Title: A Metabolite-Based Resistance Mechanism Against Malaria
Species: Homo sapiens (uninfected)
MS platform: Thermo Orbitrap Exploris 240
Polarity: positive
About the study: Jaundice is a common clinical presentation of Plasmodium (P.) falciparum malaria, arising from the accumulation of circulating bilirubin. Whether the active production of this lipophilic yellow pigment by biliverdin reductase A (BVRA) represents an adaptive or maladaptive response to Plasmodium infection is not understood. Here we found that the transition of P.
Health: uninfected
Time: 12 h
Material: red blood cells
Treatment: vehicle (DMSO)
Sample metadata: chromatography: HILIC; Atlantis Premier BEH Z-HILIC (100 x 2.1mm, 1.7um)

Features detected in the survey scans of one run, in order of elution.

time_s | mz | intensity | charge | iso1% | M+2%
523 | 189.0520 | 5.6e4 | - | - | -
524 | 305.1478 | 1.7e5 | 1 | 13 | 38
524 | 261.1441 | 7.1e4 | - | - | -
525 | 88.0755 | 2.3e5 | - | - | -
530 | 115.1228 | 3.7e5 | - | - | -
530 | 113.1071 | 3.7e5 | - | - | -
530 | 176.0291 | 1.2e5 | - | - | -
531 | 185.9831 | 4.9e5 | - | - | -
531 | 230.0954 | 4.7e5 | 1 | 9 | 6
531 | 118.0860 | 3.9e5 | - | - | -
531 | 245.1063 | 1.3e5 | - | - | -
531 | 368.2192 | 8.2e4 | 1 | 23 | -
531 | 274.0853 | 7.8e4 | - | - | -
532 | 195.1226 | 2.2e5 | - | - | -
533 | 176.0403 | 3.7e5 | - | - | -
533 | 261.1441 | 6.4e4 | - | - | -
534 | 83.0602 | 1.8e5 | - | - | -
534 | 244.0277 | 1.0e5 | - | - | -
534 | 378.1774 | 9.4e4 | - | - | -
534 | 312.0149 | 5.0e4 | - | - | -
534 | 424.3627 | 4.8e4 | 1 | 24 | -
535 | 130.1589 | 4.0e5 | - | - | -
535 | 192.0143 | 3.1e5 | - | - | -
535 | 133.0686 | 1.4e5 | - | - | -
535 | 192.1228 | 7.0e4 | - | - | -
535 | 86.0598 | 6.5e4 | - | - | -
535 | 365.0680 | 4.9e4 | - | - | -
536 | 227.1387 | 5.3e4 | - | - | -
537 | 113.1072 | 3.3e5 | - | - | -
537 | 363.0709 | 7.7e4 | - | - | -
537 | 298.9806 | 6.4e4 | - | - | -
537 | 516.1221 | 6.3e4 | - | - | -
537 | 385.0530 | 6.1e4 | - | - | -
537 | 494.8109 | 5.3e4 | - | - | -
537 | 269.9575 | 5.0e4 | - | - | -
539 | 406.1312 | 1.3e5 | - | - | -
539 | 422.1052 | 8.2e4 | - | - | -
539 | 384.1494 | 7.7e4 | - | - | -
539 | 537.2006 | 5.1e4 | - | - | -
539 | 260.0017 | 5.0e4 | - | - | -
539 | 279.0930 | 4.8e4 | - | - | -
540 | 323.0835 | 1.4e5 | - | - | -
540 | 132.0700 | 1.3e5 | - | - | -
540 | 329.0915 | 1.1e5 | - | - | -
540 | 616.1756 | 9.8e4 | 1 | 45 | -
540 | 454.1528 | 9.1e4 | - | - | -
540 | 263.1362 | 6.2e4 | - | - | -
540 | 190.9791 | 5.4e4 | - | - | -
540 | 166.0860 | 5.2e4 | - | - | -
541 | 136.0478 | 5.1e5 | 1 | 8 | -
541 | 525.2842 | 2.3e5 | - | - | -
541 | 582.2017 | 1.3e5 | - | - | -
541 | 277.1043 | 1.0e5 | - | - | -
541 | 460.1608 | 8.6e4 | - | - | -
541 | 473.1143 | 7.9e4 | - | - | -
541 | 234.9994 | 7.1e4 | - | - | -
542 | 438.1789 | 4.4e5 | 1 | 14 | -
542 | 307.1096 | 4.3e5 | 1 | 10 | -
542 | 432.1709 | 3.5e5 | 1 | 12 | -
542 | 678.3352 | 3.0e5 | 1 | 24 | -
542 | 152.0218 | 2.3e5 | - | - | -
542 | 569.2480 | 2.2e5 | 1 | 19 | -
542 | 264.1428 | 1.8e5 | 1 | 11 | -
542 | 809.4045 | 1.0e5 | - | - | -
542 | 563.2402 | 1.0e5 | - | - | -
542 | 301.1015 | 1.0e5 | - | - | -
542 | 612.8009 | 9.3e4 | - | - | -
542 | 287.0804 | 7.8e4 | - | - | -
542 | 558.2571 | 6.3e4 | - | - | -
542 | 358.0191 | 6.3e4 | - | - | -
542 | 253.2635 | 4.6e4 | - | - | -
543 | 509.2468 | 2.6e5 | 1 | 19 | -
543 | 88.0755 | 2.4e5 | - | - | -
543 | 342.0450 | 1.3e5 | - | - | -
543 | 700.3172 | 1.2e5 | - | - | -
543 | 451.1326 | 1.2e5 | - | - | -
543 | 249.1553 | 1.1e5 | - | - | -
543 | 604.1837 | 1.1e5 | - | - | -
543 | 334.3373 | 7.2e4 | - | - | -
543 | 345.0653 | 7.0e4 | - | - | -
543 | 286.1249 | 5.7e4 | - | - | -
543 | 256.9815 | 5.5e4 | - | - | -
543 | 394.3522 | 5.5e4 | - | - | -
543 | 380.3366 | 5.0e4 | - | - | -
543 | 140.9955 | 4.8e4 | - | - | -
543 | 283.1747 | 4.8e4 | - | - | -
543 | 356.1958 | 4.7e4 | - | - | -
543 | 187.1261 | 4.7e4 | - | - | -
543 | 341.0472 | 4.6e4 | - | - | -
543 | 115.0694 | 4.6e4 | - | - | -
544 | 132.0740 | 3.4e5 | - | - | -
544 | 167.1540 | 1.4e5 | - | - | -
544 | 233.0783 | 9.1e4 | - | - | -
544 | 482.4045 | 6.5e4 | - | - | -
544 | 190.1296 | 5.4e4 | - | - | -
544 | 388.2536 | 5.3e4 | - | - | -
545 | 102.1275 | 1.6e5 | - | - | -
545 | 94.0619 | 1.4e5 | - | - | -
546 | 438.3783 | 6.2e4 | - | - | -
546 | 526.4305 | 5.1e4 | - | - | -
547 | 159.1490 | 6.6e4 | - | - | -
548 | 72.0807 | 2.5e5 | - | - | -
549 | 115.1228 | 4.3e5 | - | - | -
549 | 194.1173 | 4.1e5 | - | - | -
550 | 118.0861 | 3.9e5 | 1 | 7 | -
550 | 204.1227 | 5.4e4 | - | - | -
551 | 132.1017 | 3.2e5 | - | - | -
552 | 169.9856 | 3.1e5 | - | - | -
552 | 185.9595 | 1.5e5 | - | - | -
552 | 148.0037 | 7.5e4 | - | - | -
553 | 162.1122 | 2.0e5 | 1 | 12 | -
553 | 102.0548 | 8.3e4 | - | - | -
553 | 406.1315 | 6.3e4 | - | - | -
553 | 295.0001 | 5.5e4 | - | - | -
553 | 316.9820 | 5.3e4 | - | - | -
553 | 143.0483 | 5.2e4 | - | - | -
553 | 311.0256 | 4.7e4 | - | - | -
554 | 247.1084 | 3.6e5 | 1 | 8 | 3
554 | 129.0657 | 3.5e5 | 1 | 5 | -
554 | 124.0788 | 2.4e5 | - | - | -
554 | 74.0600 | 1.7e5 | - | - | -
554 | 164.0292 | 1.4e5 | - | - | -
554 | 368.2193 | 1.0e5 | 1 | 20 | -
554 | 180.0031 | 8.6e4 | - | - | -
554 | 422.1055 | 5.1e4 | - | - | -
555 | 173.0782 | 8.5e4 | - | - | -
557 | 186.9807 | 1.7e5 | 1 | 7 | -
558 | 118.0861 | 3.9e5 | - | - | -
558 | 144.9819 | 5.3e4 | - | - | -
558 | 305.1478 | 4.6e4 | - | - | -
559 | 242.9251 | 6.8e4 | - | - | -
559 | 216.9224 | 5.0e4 | - | - | -
559 | 182.1649 | 1.8e5 | - | - | -
559 | 375.3213 | 9.1e4 | - | - | -
559 | 156.1493 | 7.7e4 | - | - | -
560 | 157.1333 | 8.3e4 | - | - | -
560 | 393.3386 | 7.1e4 | - | - | -
560 | 162.9068 | 4.9e4 | - | - | -
562 | 144.1381 | 6.6e4 | - | - | -
564 | 113.1071 | 4.1e5 | - | - | -
564 | 195.1225 | 2.7e5 | - | - | -
564 | 83.0602 | 1.7e5 | - | - | -
564 | 143.1541 | 1.0e5 | - | - | -
564 | 226.9512 | 7.1e4 | - | - | -
565 | 184.9853 | 4.3e5 | - | - | -
565 | 115.1228 | 4.3e5 | - | - | -
565 | 130.1588 | 4.2e5 | - | - | -
565 | 100.1119 | 1.4e5 | - | - | -
565 | 114.0911 | 1.3e5 | - | - | -
565 | 116.1068 | 9.7e4 | - | - | -
565 | 117.1384 | 7.4e4 | - | - | -
566 | 284.2064 | 1.0e5 | 1 | 14 | -
566 | 408.3678 | 4.6e4 | - | - | -
567 | 194.1173 | 4.0e5 | - | - | -
569 | 210.1962 | 9.9e4 | - | - | -
570 | 74.0956 | 9.6e4 | - | - | -
572 | 115.1228 | 3.9e5 | - | - | -
572 | 118.0861 | 3.6e5 | - | - | -
573 | 166.0530 | 4.4e5 | - | - | -
573 | 240.1803 | 1.0e5 | - | - | -
573 | 558.3640 | 5.8e4 | 1 | 37 | -
574 | 247.1083 | 1.4e5 | - | - | -
574 | 352.2452 | 5.2e4 | - | - | -
574 | 374.3008 | 5.0e4 | - | - | -
575 | 299.0433 | 3.8e5 | - | - | -
575 | 64.0157 | 3.5e5 | - | - | -
575 | 74.0976 | 1.2e5 | - | - | -
575 | 543.1493 | 1.1e5 | - | - | -
575 | 559.1235 | 8.1e4 | - | - | -
575 | 315.0173 | 6.1e4 | - | - | -
576 | 172.0668 | 4.1e5 | - | - | -
576 | 555.1050 | 2.2e5 | - | - | -
576 | 189.1231 | 7.9e4 | - | - | -
576 | 185.1646 | 6.9e4 | - | - | -
576 | 351.0567 | 6.6e4 | - | - | -
576 | 115.0864 | 6.3e4 | - | - | -
577 | 83.0602 | 1.9e5 | - | - | -
577 | 556.1035 | 1.8e5 | 1 | 54 | -
577 | 298.1539 | 1.4e5 | - | - | -
577 | 69.0446 | 1.1e5 | - | - | -
577 | 262.0849 | 9.3e4 | - | - | -
577 | 364.0104 | 7.1e4 | - | - | -
578 | 537.1418 | 3.5e5 | - | - | -
578 | 88.0755 | 3.0e5 | - | - | -
578 | 285.1388 | 2.4e5 | - | - | -
578 | 794.2029 | 1.3e5 | 1 | 75 | -
578 | 317.0071 | 9.9e4 | - | - | -
578 | 128.0704 | 7.7e4 | - | - | -
578 | 139.9877 | 6.4e4 | - | - | -
578 | 188.9782 | 5.9e4 | - | - | -
579 | 748.2749 | 4.1e5 | 2 | 53 | -
579 | 629.2257 | 3.9e5 | - | - | -
579 | 756.2608 | 3.8e5 | - | - | -
579 | 738.7849 | 3.6e5 | - | - | -
579 | 286.1592 | 2.5e5 | - | - | -
579 | 746.7718 | 2.3e5 | - | - | -
579 | 302.1140 | 2.3e5 | - | - | -
579 | 775.2401 | 2.2e5 | - | - | -
579 | 239.0864 | 1.9e5 | - | - | -
579 | 123.0551 | 1.8e5 | - | - | -
579 | 191.1024 | 1.5e5 | - | - | -
579 | 541.1139 | 1.4e5 | - | - | -
579 | 298.1620 | 1.3e5 | - | - | -
579 | 239.0757 | 1.3e5 | - | - | -
579 | 552.0971 | 1.2e5 | - | - | -
579 | 278.0600 | 1.1e5 | - | - | -
579 | 239.1544 | 1.0e5 | - | - | -
579 | 279.0655 | 9.0e4 | - | - | -
579 | 214.1182 | 8.5e4 | - | - | -
579 | 781.2912 | 8.2e4 | - | - | -
579 | 228.1955 | 7.6e4 | - | - | -
579 | 284.1412 | 7.4e4 | - | - | -
579 | 285.1470 | 5.7e4 | - | - | -
579 | 65.2722 | 5.5e4 | - | - | -
580 | 537.1159 | 2.4e5 | 1 | 42 | 104
580 | 522.2618 | 1.3e5 | - | - | -
581 | 845.3420 | 3.0e5 | - | - | -
581 | 410.1651 | 2.7e5 | - | - | -
581 | 239.1204 | 1.8e5 | - | - | -
581 | 239.0892 | 1.6e5 | - | - | -
581 | 429.2004 | 1.3e5 | - | - | -
581 | 239.1294 | 1.2e5 | - | - | -
581 | 239.1426 | 8.3e4 | - | - | -
582 | 873.3071 | 1.7e5 | - | - | -
582 | 747.2704 | 1.0e5 | - | - | -
583 | 132.1017 | 3.7e5 | - | - | -
583 | 853.3285 | 3.1e5 | 2 | 69 | -
583 | 768.2126 | 3.1e5 | - | - | -
583 | 126.0548 | 1.0e5 | - | - | -
583 | 190.1257 | 9.7e4 | - | - | -
583 | 543.1134 | 9.2e4 | - | - | -
583 | 60.0275 | 6.2e4 | - | - | -
584 | 265.1020 | 4.0e5 | - | - | -
584 | 740.2827 | 3.8e5 | 1 | 61 | -
584 | 536.1183 | 3.2e5 | - | - | -
584 | 845.8434 | 3.2e5 | 2 | 51 | -
584 | 856.3326 | 3.1e5 | - | - | -
584 | 760.3602 | 3.0e5 | 1 | 34 | -
584 | 834.3513 | 2.5e5 | 2 | 87 | -
584 | 79.4785 | 2.5e5 | - | - | -
584 | 296.0230 | 2.3e5 | - | - | -
584 | 99.0909 | 2.3e5 | - | - | -
584 | 872.3065 | 1.6e5 | - | - | -
584 | 875.3110 | 1.5e5 | - | - | -
584 | 99.0898 | 1.3e5 | - | - | -
584 | 370.1750 | 1.3e5 | - | - | -
584 | 119.3018 | 1.2e5 | - | - | -
584 | 318.0789 | 1.1e5 | - | - | -
584 | 264.1058 | 1.0e5 | - | - | -
584 | 152.0366 | 9.6e4 | - | - | -
584 | 280.0619 | 9.0e4 | - | - | -
584 | 119.3007 | 8.0e4 | - | - | -
584 | 83.6958 | 6.6e4 | - | - | -
584 | 734.2774 | 3.9e5 | 2 | 91 | -
584 | 81.9210 | 3.5e5 | - | - | -
584 | 503.2005 | 3.5e5 | - | - | -
584 | 312.1948 | 2.9e5 | - | - | -
584 | 864.8215 | 2.8e5 | 2 | 103 | -
584 | 295.0251 | 2.1e5 | - | - | -
584 | 262.0862 | 1.9e5 | - | - | -
584 | 337.0496 | 1.7e5 | - | - | -
584 | 481.1951 | 1.6e5 | - | - | -
584 | 242.0983 | 1.6e5 | - | - | -
584 | 793.2034 | 1.5e5 | - | - | -
584 | 336.0517 | 1.4e5 | - | - | -
584 | 756.7628 | 1.3e5 | - | - | -
584 | 268.1035 | 1.0e5 | - | - | -
585 | 502.1851 | 2.1e5 | - | - | -
585 | 521.2414 | 2.0e5 | - | - | -
585 | 297.0207 | 1.3e5 | - | - | -
585 | 144.0653 | 1.0e5 | - | - | -
585 | 759.3398 | 1.0e5 | - | - | -
585 | 543.1929 | 9.5e4 | - | - | -
585 | 139.9877 | 5.4e4 | - | - | -
586 | 629.7272 | 1.8e5 | - | - | -
586 | 261.0963 | 1.4e5 | - | - | -
586 | 261.0778 | 1.2e5 | - | - | -
586 | 522.1710 | 6.5e4 | - | - | -
586 | 166.0860 | 5.5e4 | - | - | -
586 | 452.3938 | 5.1e4 | - | - | -
587 | 76.0391 | 1.8e5 | - | - | -
587 | 298.1539 | 1.1e5 | - | - | -
588 | 299.0433 | 3.9e5 | - | - | -
588 | 64.0156 | 3.0e5 | - | - | -
588 | 171.1489 | 2.5e5 | - | - | -
588 | 406.1313 | 1.2e5 | - | - | -
588 | 210.1962 | 1.1e5 | - | - | -
588 | 210.1096 | 8.1e4 | - | - | -
588 | 422.1051 | 6.5e4 | - | - | -
588 | 198.1598 | 6.2e4 | - | - | -
588 | 274.0917 | 4.9e4 | - | - | -
588 | 351.0565 | 4.9e4 | - | - | -
589 | 113.1071 | 4.3e5 | - | - | -
589 | 72.0806 | 2.5e5 | - | - | -
589 | 280.1874 | 1.5e5 | - | - | -
589 | 368.2191 | 1.1e5 | - | - | -
589 | 230.0784 | 7.5e4 | - | - | -
589 | 173.0782 | 6.8e4 | - | - | -
589 | 190.9790 | 6.4e4 | - | - | -
589 | 375.3210 | 6.2e4 | - | - | -
589 | 90.9764 | 4.9e4 | - | - | -
590 | 97.0758 | 7.5e4 | - | - | -
591 | 115.1227 | 3.7e5 | - | - | -
592 | 132.1017 | 3.2e5 | - | - | -
592 | 203.2227 | 1.5e5 | - | - | -
592 | 384.1494 | 4.6e4 | - | - | -
594 | 118.0860 | 4.8e5 | - | - | -
594 | 247.1083 | 3.8e5 | - | - | -
594 | 184.1805 | 2.8e5 | - | - | -
594 | 146.1650 | 2.4e5 | - | - | -
594 | 417.2213 | 2.0e5 | 1 | 13 | -
594 | 182.1649 | 2.0e5 | - | - | -
594 | 116.1068 | 9.9e4 | - | - | -
594 | 257.1716 | 8.0e4 | - | - | -
594 | 117.1384 | 7.8e4 | - | - | -
594 | 237.0766 | 6.2e4 | - | - | -
594 | 70.0650 | 6.0e4 | - | - | -
594 | 176.1278 | 5.8e4 | - | - | -
594 | 241.1544 | 5.8e4 | - | - | -
594 | 145.1697 | 5.4e4 | - | - | -
594 | 221.1026 | 4.9e4 | - | - | -
595 | 113.1071 | 4.2e5 | - | - | -
595 | 76.0391 | 3.3e5 | - | - | -
595 | 198.1294 | 1.3e5 | - | - | -
595 | 185.1645 | 6.2e4 | - | - | -
596 | 194.1172 | 4.6e5 | - | - | -
596 | 129.1020 | 2.1e5 | - | - | -
596 | 95.0602 | 6.5e4 | - | - | -
596 | 468.3888 | 4.8e4 | - | - | -
596 | 154.1336 | 3.4e5 | 1 | 10 | -
596 | 84.0442 | 3.4e5 | - | - | -
596 | 199.1205 | 2.1e5 | 1 | 10 | -
596 | 395.2396 | 9.5e4 | - | - | -
596 | 217.1043 | 9.3e4 | - | - | -
596 | 277.1043 | 9.0e4 | - | - | -
596 | 472.2394 | 7.6e4 | - | - | -
596 | 233.0782 | 7.5e4 | - | - | -
597 | 139.1227 | 2.9e5 | 1 | 11 | -
597 | 162.1122 | 1.8e5 | - | - | -
597 | 359.0908 | 1.8e5 | 1 | 14 | -
597 | 167.0125 | 1.7e5 | - | - | -
597 | 101.0707 | 1.5e5 | - | - | -
597 | 147.0721 | 1.2e5 | - | - | -
597 | 262.1282 | 7.0e4 | - | - | -
597 | 159.1489 | 6.9e4 | - | - | -
597 | 191.1136 | 6.1e4 | - | - | -
597 | 232.1652 | 4.7e4 | - | - | -
598 | 527.1415 | 7.4e4 | - | - | -
598 | 517.1155 | 6.0e4 | - | - | -
598 | 686.1648 | 5.7e4 | - | - | -
598 | 109.0758 | 5.3e4 | - | - | -
599 | 207.0139 | 2.7e5 | - | - | -
599 | 350.0625 | 1.7e5 | 1 | 11 | -
599 | 514.1072 | 1.5e5 | - | - | -
599 | 337.1090 | 1.5e5 | - | - | -
599 | 349.0647 | 1.4e5 | - | - | -
599 | 495.1336 | 1.3e5 | - | - | -
599 | 245.0202 | 1.3e5 | - | - | -
599 | 496.1310 | 1.1e5 | - | - | -
599 | 244.0223 | 7.8e4 | - | - | -
599 | 505.1596 | 7.6e4 | - | - | -
599 | 521.1242 | 7.6e4 | - | - | -
599 | 269.1639 | 4.9e4 | - | - | -
600 | 225.1264 | 4.1e5 | 1 | 6 | -
600 | 101.0707 | 2.3e5 | - | - | -
600 | 148.0732 | 2.1e5 | - | - | -
600 | 252.1438 | 2.0e5 | 1 | 14 | -
600 | 152.0315 | 1.7e5 | - | - | -
600 | 372.0443 | 1.7e5 | - | - | -
600 | 151.0475 | 1.6e5 | - | - | -
600 | 331.0920 | 1.5e5 | - | - | -
600 | 198.1185 | 1.3e5 | - | - | -
600 | 167.0214 | 9.2e4 | - | - | -
600 | 293.0839 | 8.3e4 | - | - | -
600 | 270.1921 | 7.5e4 | - | - | -
600 | 153.0656 | 7.1e4 | - | - | -
600 | 540.0952 | 6.8e4 | - | - | -
600 | 200.1301 | 6.6e4 | - | - | -
600 | 226.0496 | 6.1e4 | - | - | -
600 | 213.1361 | 5.2e4 | - | - | -
600 | 249.0013 | 4.9e4 | - | - | -
600 | 409.2551 | 4.8e4 | - | - | -
600 | 231.0285 | 4.7e4 | - | - | -
601 | 90.0547 | 2.1e5 | - | - | -
601 | 315.1271 | 2.1e5 | 1 | 17 | -
601 | 477.1609 | 1.9e5 | 1 | 19 | -
601 | 492.1253 | 1.5e5 | 1 | 15 | -
601 | 499.1429 | 1.2e5 | 1 | 14 | -
601 | 385.1746 | 1.1e5 | - | - | -
601 | 518.1129 | 7.7e4 | - | - | -
601 | 682.1581 | 7.5e4 | - | - | -
601 | 380.1899 | 6.5e4 | - | - | -
601 | 503.1733 | 5.2e4 | - | - | -
601 | 539.0972 | 5.1e4 | - | - | -
601 | 353.0739 | 4.8e4 | - | - | -
602 | 371.0465 | 1.6e5 | - | - | -
602 | 346.0564 | 1.1e5 | - | - | -
602 | 373.0417 | 7.6e4 | - | - | -
602 | 192.0434 | 4.9e4 | - | - | -
603 | 245.9930 | 9.1e4 | - | - | -
